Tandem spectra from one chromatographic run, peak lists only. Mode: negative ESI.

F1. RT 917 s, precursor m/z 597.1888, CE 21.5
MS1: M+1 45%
53.0061:4 70.0298:40 100.9321:16 112.9841:14 115.9194:42 158.9745:100 459.0497:4

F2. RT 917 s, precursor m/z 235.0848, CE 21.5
89.9240:37 90.9322:66 103.9187:31 145.0157:100 146.9585:63 173.0109:45 176.0241:30 185.1269:21 188.7973:28 198.0452:32

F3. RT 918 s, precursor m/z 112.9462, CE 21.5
68.9942:100

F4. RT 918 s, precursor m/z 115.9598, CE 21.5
70.9366:10 99.9244:100

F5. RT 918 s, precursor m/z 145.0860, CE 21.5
99.9242:5 100.9322:51 101.9323:6 115.9194:100 116.9194:9 116.9272:5

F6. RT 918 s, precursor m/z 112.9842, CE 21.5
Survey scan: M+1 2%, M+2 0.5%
68.9942:100 112.9842:9

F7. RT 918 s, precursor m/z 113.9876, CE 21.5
68.9942:100 69.9976:90 97.9298:24 113.9876:18

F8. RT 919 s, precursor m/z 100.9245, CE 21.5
99.9244:35 100.8977:1 100.9032:1 100.9246:33 100.9322:100 100.9636:1

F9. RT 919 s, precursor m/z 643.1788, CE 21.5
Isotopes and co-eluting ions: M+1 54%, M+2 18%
100.9322:27 115.9194:57 158.9745:100

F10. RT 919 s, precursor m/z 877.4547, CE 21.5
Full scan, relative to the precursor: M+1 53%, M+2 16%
267.0726:7 466.2935:7 523.2115:11 525.2285:31 535.2128:12 541.2203:15 569.2169:100 579.1995:31 785.4451:56 877.4481:9

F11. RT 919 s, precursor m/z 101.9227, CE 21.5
57.0330:5 99.9244:100 101.9226:70

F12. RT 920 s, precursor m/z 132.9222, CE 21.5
100.9321:8 115.9193:100 116.9196:5 132.9222:19

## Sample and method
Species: Solanum lycopersicum
Mass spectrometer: Thermo Q Exactive Plus Orbitrap
Extract: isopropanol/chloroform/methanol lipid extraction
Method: C30 reversed phase, negative mode
Strain: Moneymaker
Material: roots
Treatment: control (no waterlogging)
Sample: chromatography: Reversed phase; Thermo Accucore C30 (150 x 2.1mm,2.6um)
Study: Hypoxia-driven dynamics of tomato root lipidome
